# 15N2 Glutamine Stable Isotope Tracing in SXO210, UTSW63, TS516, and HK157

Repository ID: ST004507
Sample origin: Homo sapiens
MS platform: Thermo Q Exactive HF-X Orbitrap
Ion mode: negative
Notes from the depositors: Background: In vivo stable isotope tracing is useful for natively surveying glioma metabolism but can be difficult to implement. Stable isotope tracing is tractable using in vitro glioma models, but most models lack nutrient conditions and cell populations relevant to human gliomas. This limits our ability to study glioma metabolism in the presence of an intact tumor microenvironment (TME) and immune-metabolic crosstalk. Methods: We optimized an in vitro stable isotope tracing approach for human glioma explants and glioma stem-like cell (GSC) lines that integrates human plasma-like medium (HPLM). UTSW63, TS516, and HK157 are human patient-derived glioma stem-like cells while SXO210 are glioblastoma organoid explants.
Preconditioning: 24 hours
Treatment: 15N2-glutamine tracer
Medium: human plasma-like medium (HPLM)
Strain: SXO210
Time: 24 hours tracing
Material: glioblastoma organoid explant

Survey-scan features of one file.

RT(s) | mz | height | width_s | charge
703 | 154.960 | 8.3e4 | 12 | -
703 | 214.832 | 7.2e4 | 6 | -
703 | 298.931 | 6.3e4 | 18 | -
703 | 204.913 | 5.8e4 | 23 | -
703 | 88.988 | 5.4e4 | 18 | -
703 | 300.489 | 5.1e4 | 29 | -
703 | 291.083 | 4.9e4 | 7 | -
703 | 282.957 | 4.9e4 | 16 | -
703 | 224.165 | 4.6e4 | 20 | -
703 | 158.127 | 3.9e4 | 19 | -
704 | 325.184 | 2.8e5 | 5 | -
704 | 311.169 | 2.7e5 | 8 | -
710 | 132.056 | 7.7e4 | 14 | -
710 | 105.046 | 5.3e4 | 9 | -
710 | 136.051 | 4.9e4 | 11 | -
710 | 145.052 | 4.2e4 | 15 | -
710 | 113.036 | 3.8e4 | 41 | -
714 | 92.011 | 6.5e4 | 5 | -
714 | 118.041 | 5.3e4 | 6 | -
715 | 232.924 | 6.1e5 | 6 | -
715 | 208.934 | 5.3e5 | 5 | -
715 | 154.947 | 5.3e5 | 11 | -
715 | 136.891 | 4.0e5 | 6 | -
715 | 166.054 | 4.0e5 | 6 | -
715 | 77.040 | 3.3e5 | 5 | -
715 | 74.025 | 3.0e5 | 20 | -
715 | 90.010 | 2.6e5 | 5 | -
715 | 191.020 | 2.3e5 | 5 | -
715 | 125.900 | 1.9e5 | 6 | -
715 | 98.967 | 1.9e5 | 6 | -
715 | 265.148 | 1.7e5 | 6 | -
715 | 225.280 | 1.6e5 | 5 | -
715 | 120.035 | 1.6e5 | 19 | -
715 | 292.891 | 1.6e5 | 8 | -
715 | 196.904 | 1.5e5 | 6 | -
715 | 155.004 | 1.5e5 | 9 | -
715 | 338.984 | 1.4e5 | 5 | -
715 | 142.996 | 1.3e5 | 19 | -
715 | 416.962 | 1.3e5 | 6 | -
715 | 286.912 | 1.2e5 | 6 | -
715 | 310.902 | 1.1e5 | 9 | -
715 | 181.014 | 1.0e5 | 6 | -
715 | 94.993 | 9.5e4 | 5 | -
715 | 297.153 | 8.4e4 | 9 | -
715 | 292.946 | 8.0e4 | 5 | -
715 | 147.030 | 7.4e4 | 6 | -
715 | 133.014 | 7.3e4 | 6 | -
715 | 234.976 | 7.0e4 | 6 | -
715 | 156.994 | 6.6e4 | 27 | -
715 | 114.056 | 6.5e4 | 21 | -
715 | 234.921 | 6.4e4 | 9 | -
715 | 165.897 | 6.4e4 | 20 | -
715 | 157.006 | 6.3e4 | 18 | -
715 | 164.463 | 6.1e4 | 12 | -
715 | 118.051 | 5.9e4 | 14 | -
715 | 165.578 | 5.8e4 | 15 | -
715 | 149.944 | 5.5e4 | 18 | -
715 | 197.958 | 5.5e4 | 11 | -
715 | 141.048 | 4.4e4 | 5 | -
715 | 156.066 | 4.3e4 | 16 | -
715 | 275.880 | 4.1e4 | 11 | -
715 | 262.976 | 3.9e4 | 6 | -
716 | 325.184 | 2.7e5 | 7 | 1
716 | 311.168 | 2.2e5 | 7 | 1
716 | 339.200 | 1.8e5 | 6 | -
716 | 116.972 | 1.8e5 | 7 | -
716 | 348.001 | 1.6e5 | 15 | -
716 | 135.895 | 1.2e5 | 15 | -
716 | 99.009 | 1.2e5 | 16 | -
716 | 233.924 | 9.6e4 | 6 | -
716 | 174.947 | 9.5e4 | 9 | -
716 | 281.248 | 9.3e4 | 13 | -
716 | 343.995 | 8.7e4 | 18 | -
716 | 126.031 | 7.2e4 | 16 | -
716 | 242.176 | 6.6e4 | 9 | -
716 | 125.024 | 5.7e4 | 15 | -
716 | 174.962 | 5.4e4 | 6 | -
716 | 328.984 | 4.4e4 | 13 | -
716 | 104.035 | 4.2e4 | 29 | -
716 | 297.243 | 4.0e4 | 12 | -
717 | 96.960 | 4.0e5 | 6 | -
717 | 196.065 | 1.1e5 | 5 | -
717 | 132.900 | 5.1e4 | 8 | -
717 | 132.946 | 5.1e4 | 16 | -
719 | 78.959 | 3.4e5 | 21 | -
719 | 225.282 | 1.9e5 | 20 | -
719 | 370.868 | 1.3e5 | 18 | -
719 | 388.892 | 7.6e4 | 6 | -
719 | 344.958 | 7.0e4 | 8 | -
719 | 131.071 | 6.2e4 | 12 | -
719 | 269.248 | 5.9e4 | 14 | -
719 | 185.082 | 5.9e4 | 18 | -
719 | 339.927 | 5.8e4 | 5 | -
719 | 327.181 | 5.5e4 | 11 | -
719 | 199.134 | 5.3e4 | 15 | -
719 | 146.046 | 4.6e4 | 16 | -
719 | 88.988 | 4.5e4 | 19 | -
719 | 370.881 | 4.4e4 | 13 | -
719 | 213.186 | 4.3e4 | 19 | -
721 | 196.902 | 2.5e5 | 15 | -
721 | 99.926 | 7.4e4 | 9 | -
721 | 176.895 | 7.3e4 | 14 | -
721 | 96.977 | 5.9e4 | 15 | -
721 | 147.030 | 4.7e4 | 6 | -
721 | 87.010 | 4.5e4 | 34 | -
721 | 407.902 | 3.9e4 | 19 | -
722 | 101.025 | 4.5e5 | 5 | -
723 | 72.009 | 7.8e4 | 19 | -
723 | 84.009 | 6.2e4 | 15 | -
724 | 73.029 | 3.3e5 | 16 | -
724 | 85.004 | 2.1e5 | 18 | -
724 | 328.925 | 1.5e5 | 21 | 1
724 | 207.051 | 9.9e4 | 26 | -
724 | 129.092 | 6.7e4 | 58 | -
724 | 124.004 | 6.3e4 | 27 | -
724 | 112.040 | 5.8e4 | 27 | -
724 | 173.081 | 5.5e4 | 7 | -
724 | 136.040 | 5.3e4 | 25 | -
724 | 278.929 | 4.1e4 | 28 | -
725 | 137.024 | 5.7e5 | 19 | -
725 | 87.009 | 5.7e5 | 18 | -
725 | 83.025 | 3.6e5 | 6 | -
725 | 165.014 | 3.6e5 | 11 | -
725 | 112.999 | 2.7e5 | 28 | -
725 | 121.054 | 2.5e5 | 7 | -
725 | 102.019 | 2.4e5 | 19 | -
725 | 124.040 | 2.2e5 | 22 | -
725 | 112.985 | 2.0e5 | 19 | -
725 | 116.035 | 1.9e5 | 18 | -
725 | 72.993 | 1.8e5 | 20 | -
725 | 143.071 | 1.8e5 | 8 | -
725 | 143.035 | 1.7e5 | 19 | -
725 | 223.020 | 1.7e5 | 16 | -
725 | 156.998 | 1.6e5 | 19 | -
725 | 276.931 | 1.3e5 | 11 | -
725 | 129.019 | 1.3e5 | 16 | -
725 | 116.934 | 1.2e5 | 6 | -
725 | 86.025 | 1.1e5 | 8 | -
725 | 172.970 | 1.0e5 | 11 | -
725 | 114.980 | 1.0e5 | 13 | -
725 | 130.051 | 8.7e4 | 16 | -
725 | 97.041 | 8.6e4 | 9 | -
725 | 147.030 | 8.6e4 | 7 | -
725 | 100.004 | 8.2e4 | 19 | -
725 | 99.020 | 8.1e4 | 7 | -
725 | 136.051 | 8.1e4 | 7 | -
725 | 92.025 | 7.5e4 | 7 | -
725 | 71.014 | 7.0e4 | 8 | -
725 | 140.035 | 6.8e4 | 21 | -
725 | 179.056 | 6.8e4 | 8 | -
725 | 187.097 | 6.3e4 | 28 | -
725 | 233.978 | 6.1e4 | 8 | -
725 | 107.036 | 5.6e4 | 8 | -
725 | 92.011 | 5.6e4 | 9 | -
725 | 180.088 | 4.7e4 | 13 | -
725 | 302.948 | 4.4e4 | 9 | -
725 | 139.051 | 4.2e4 | 9 | -
725 | 112.015 | 4.1e4 | 12 | -
725 | 224.165 | 4.1e4 | 19 | -
725 | 298.931 | 3.8e4 | 18 | -
726 | 106.041 | 5.5e5 | 11 | -
726 | 132.057 | 5.5e4 | 11 | -
728 | 273.883 | 6.0e5 | 15 | -
728 | 192.911 | 5.6e5 | 15 | -
728 | 77.040 | 1.6e5 | 8 | -
728 | 76.970 | 1.6e5 | 4 | -
728 | 99.009 | 1.3e5 | 8 | -
728 | 157.994 | 9.6e4 | 7 | -
728 | 168.026 | 9.2e4 | 7 | -
728 | 89.026 | 8.7e4 | 24 | -
728 | 91.030 | 8.3e4 | 7 | -
728 | 140.986 | 8.1e4 | 19 | -
728 | 158.993 | 6.5e4 | 6 | -
728 | 291.083 | 5.4e4 | 11 | -
728 | 82.030 | 4.9e4 | 27 | -
728 | 330.033 | 4.9e4 | 18 | -
728 | 134.036 | 4.7e4 | 7 | -
728 | 159.893 | 4.2e4 | 20 | -
728 | 77.835 | 4.1e4 | 42 | -
729 | 141.019 | 4.7e4 | 14 | -
730 | 165.031 | 1.2e5 | 22 | -
735 | 116.072 | 7.4e4 | 18 | -
735 | 284.978 | 7.2e4 | 7 | -
735 | 316.890 | 6.3e4 | 9 | -
735 | 165.067 | 5.7e4 | 9 | -
735 | 139.938 | 4.9e4 | 7 | -
735 | 163.051 | 4.3e4 | 15 | -
735 | 102.028 | 4.3e4 | 12 | -
735 | 269.212 | 3.9e4 | 26 | -
737 | 114.934 | 5.0e5 | 13 | -
737 | 118.927 | 2.2e5 | 14 | -
737 | 216.854 | 1.7e5 | 12 | -
737 | 294.831 | 1.3e5 | 11 | -
737 | 76.970 | 1.2e5 | 9 | -
737 | 262.950 | 7.4e4 | 13 | -
737 | 163.061 | 6.4e4 | 8 | -
737 | 127.040 | 5.8e4 | 14 | -
737 | 259.921 | 5.5e4 | 18 | -
738 | 99.926 | 1.0e5 | 12 | -
739 | 164.979 | 4.2e5 | 7 | -
